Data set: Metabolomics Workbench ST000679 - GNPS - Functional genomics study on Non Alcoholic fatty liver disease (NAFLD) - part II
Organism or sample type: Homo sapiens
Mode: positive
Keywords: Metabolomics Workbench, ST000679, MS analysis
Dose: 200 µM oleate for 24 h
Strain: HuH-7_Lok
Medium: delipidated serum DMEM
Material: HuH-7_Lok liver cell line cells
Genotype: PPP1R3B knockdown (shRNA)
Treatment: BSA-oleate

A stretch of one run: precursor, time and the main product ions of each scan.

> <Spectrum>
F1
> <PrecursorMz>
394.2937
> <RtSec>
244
         M/Z    intensity
=========================
      71.086           53
     113.133           43
     149.023          669
     150.026          915
     151.028          999
     152.030          377
     167.033           69
     168.036          106
     169.039          184
     170.042           53
     281.165           96
     282.168          118
     394.295          932
//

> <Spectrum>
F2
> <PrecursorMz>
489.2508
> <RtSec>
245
         M/Z    intensity
=========================
      99.093           43
     149.029           28
     160.992           48
     169.083           26
     204.981          186
     273.116           72
     317.105          635
     335.103           27
     377.126          141
     489.252          999
//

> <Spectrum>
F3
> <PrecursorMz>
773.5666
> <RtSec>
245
         M/Z    intensity
=========================
      89.060          115
     133.088          149
     184.073          999
     185.079          146
     301.159          248
     383.212          224
     383.326          294
     383.344          112
     413.267          451
     495.270          191
     614.488          160
     669.386          148
     713.464          153
     713.510          229
     755.481          157
     755.511          191
     755.540          520
     755.570          118
     755.602          197
     756.436          157
     756.587          546
     756.623          177
//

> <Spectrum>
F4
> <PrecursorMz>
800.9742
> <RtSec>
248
         M/Z    intensity
=========================
     149.023          253
     150.026          114
     167.033           73
     279.158           71
     280.163           82
     391.285          564
     392.287          999
     393.291          627
     394.291           50
//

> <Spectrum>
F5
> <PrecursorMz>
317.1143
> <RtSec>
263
         M/Z    intensity
=========================
      59.061           14
      86.101            8
      88.114            7
      98.974           15
     128.956           20
     136.928            7
     170.121            6
     256.965          128
     257.151            9
     258.182            7
     258.253           10
     276.130            7
     282.244            9
     282.269            7
     299.165            8
     299.219           27
     300.129            8
     300.150           17
     300.195            6
     300.265            7
     300.287           10
     317.114          999
//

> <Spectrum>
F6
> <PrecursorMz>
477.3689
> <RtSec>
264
         M/Z    intensity
=========================
      59.062          292
      86.072           56
      87.074           17
     149.023           62
     198.127           17
     199.100           17
     332.969           16
     377.257           23
     377.286           17
     391.267           29
     391.303           47
     394.107           18
     394.172           18
     394.225           40
     419.254           32
     419.293           30
     435.178          113
     436.223           25
     436.304           43
     460.273           45
     460.294           52
     477.370          999
//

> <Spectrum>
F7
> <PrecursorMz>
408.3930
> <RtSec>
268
         M/Z    intensity
=========================
     149.023          999
     167.034          160
     279.160          125
     391.284          666
//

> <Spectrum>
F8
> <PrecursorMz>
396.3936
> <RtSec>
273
         M/Z    intensity
=========================
      59.063          734
     118.086           35
     118.122           44
     295.195           45
     379.312           68
     396.396          999
//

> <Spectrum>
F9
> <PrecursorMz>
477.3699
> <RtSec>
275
         M/Z    intensity
=========================
      59.063          171
     159.078           44
     215.145          116
     223.054           81
     271.204          135
     279.116          191
     305.032          142
     335.177          545
     361.103          275
     417.159          999
     460.282           50
     477.369          523
//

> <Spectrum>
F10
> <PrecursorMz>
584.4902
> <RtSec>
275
         M/Z    intensity
=========================
      59.064           23
     121.073           15
     133.084           55
     156.075           61
     165.089           48
     259.156           30
     291.230           24
     301.137           24
     315.184          163
     339.290           81
     441.305           47
     441.328          290
     549.426           76
     567.405           33
     567.457          299
     584.486          999
//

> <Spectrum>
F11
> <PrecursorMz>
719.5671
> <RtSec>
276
         M/Z    intensity
=========================
     184.072          311
     301.137          144
     311.265           74
     441.300          434
     465.348           87
     578.509           72
     604.534          101
     661.443           24
     701.554           84
     719.562          999
//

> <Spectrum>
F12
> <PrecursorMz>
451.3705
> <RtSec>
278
         M/Z    intensity
=========================
      59.063          317
      60.064           44
      60.084           62
     102.129           30
     149.024           43
     173.077           20
     301.140           26
     392.275           30
     392.299           20
     410.366          168
     434.334           42
     451.365          999
//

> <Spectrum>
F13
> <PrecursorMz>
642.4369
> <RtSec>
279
         M/Z    intensity
=========================
     119.086          153
     239.236           73
     385.289           85
     487.331           93
     487.347           84
     505.346          248
     505.369           64
     582.242           79
     625.323          135
     625.362           41
     625.413          999
     642.442          672
//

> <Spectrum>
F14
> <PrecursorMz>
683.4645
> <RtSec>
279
         M/Z    intensity
=========================
      59.063           55
     454.102           44
     455.145           44
     478.468           33
     500.444          544
     510.184           92
     511.197           99
     566.255           75
     567.244           48
     567.267           74
     622.315          149
     622.345           33
     623.318          711
     623.351           53
     624.437          700
     643.297          115
     683.461          999
//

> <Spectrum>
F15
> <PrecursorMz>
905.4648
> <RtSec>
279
         M/Z    intensity
=========================
     285.168           16
     503.187          331
     521.206           25
     606.549           26
     905.466          999
//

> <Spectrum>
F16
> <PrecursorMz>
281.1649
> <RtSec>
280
         M/Z    intensity
=========================
     149.022          524
     150.026          750
     151.027          999
     205.086           54
     206.087           69
     207.091          168
     281.162          226
//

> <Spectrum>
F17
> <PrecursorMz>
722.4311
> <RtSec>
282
         M/Z    intensity
=========================
     102.127          209
     509.189           20
     621.309          344
     722.430          999
//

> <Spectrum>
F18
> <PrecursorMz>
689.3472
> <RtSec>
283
         M/Z    intensity
=========================
      69.047          100
     184.074           51
     185.078            6
     621.310           26
     628.322           19
     629.321           47
     629.341           27
     647.328           23
     648.311            8
     672.488            9
     689.350          999
//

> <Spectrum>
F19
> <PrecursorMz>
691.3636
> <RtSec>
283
         M/Z    intensity
=========================
      69.045           11
      71.061          127
     184.070           17
     301.140           81
     413.267          254
     691.360          999
//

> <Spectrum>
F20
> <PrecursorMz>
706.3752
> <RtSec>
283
         M/Z    intensity
=========================
      86.072          127
      86.097           17
     184.071          107
     225.066            9
     280.264           17
     284.052           14
     311.256          107
     313.281           11
     339.282           11
     375.091           16
     433.083           17
     434.262           13
     521.461           63
     547.465           65
     565.476           66
     565.504           15
     591.514           25
     621.314           94
     646.302           31
     646.337           55
     688.478           16
     706.380          999
//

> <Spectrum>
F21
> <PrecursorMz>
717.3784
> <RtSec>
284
         M/Z    intensity
=========================
      97.077          308
     184.073           92
     314.281           13
     468.382           26
     576.519           17
     621.312           30
     622.286           18
     717.383          999
//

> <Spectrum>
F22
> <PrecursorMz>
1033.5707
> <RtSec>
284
         M/Z    intensity
=========================
     413.265          432
     643.291          786
    1033.569          999
//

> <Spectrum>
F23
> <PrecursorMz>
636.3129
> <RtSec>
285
         M/Z    intensity
=========================
     184.075          613
     495.407          185
     495.426          185
     509.195          249
     521.452          189
     619.269          206
     619.292          103
     619.307          206
     619.344          275
     619.379          275
     621.314          999
     636.321           70
//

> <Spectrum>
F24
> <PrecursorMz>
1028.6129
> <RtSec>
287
         M/Z    intensity
=========================
     565.246           70
     621.311          999
     638.336          411
    1028.616          198
//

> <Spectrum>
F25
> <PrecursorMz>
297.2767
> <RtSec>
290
         M/Z    intensity
=========================
     149.024          999
     150.026          967
     205.087          144
     206.090          236
     255.148           50
     265.249           44
     280.165          456
     297.278          126
//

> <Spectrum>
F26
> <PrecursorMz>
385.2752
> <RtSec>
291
         M/Z    intensity
=========================
      59.060           28
      67.056           19
      79.056           14
      91.061           18
      95.091           26
      96.088           15
     105.068           22
     119.093           25
     123.079           21
     131.082           18
     133.098           18
     145.102           23
     147.118           19
     153.069           14
     199.142           27
     280.975           13
     301.152           20
     324.981           28
     367.327           22
     367.347           22
     368.390           15
     385.274          999
//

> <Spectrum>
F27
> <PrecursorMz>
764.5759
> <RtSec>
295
         M/Z    intensity
=========================
     143.151            6
     184.073          111
     185.073            6
     267.215            6
     309.241           28
     310.244           28
     310.265            6
     311.247           23
     313.265           15
     339.290           52
     340.294           43
     341.294           22
     575.489           11
     579.541           14
     585.494            8
     623.502          131
     705.385            6
     729.501           12
     747.505           36
     762.132            6
     764.573          999
//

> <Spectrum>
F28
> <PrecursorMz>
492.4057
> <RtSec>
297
         M/Z    intensity
=========================
     102.126          999
     391.279           72
     411.091           60
     492.402          862
//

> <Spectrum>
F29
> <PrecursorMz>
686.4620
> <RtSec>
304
         M/Z    intensity
=========================
     149.022          275
     167.031           66
     184.071          370
     205.085          101
     261.150           45
     279.159          255
     391.283          802
     474.478           46
     492.475           54
     514.460          196
     545.482           44
     638.450          238
     669.507           91
     675.544          999
//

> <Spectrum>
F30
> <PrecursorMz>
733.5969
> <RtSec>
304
         M/Z    intensity
=========================
     184.073          247
     675.545          999
     733.596          213
//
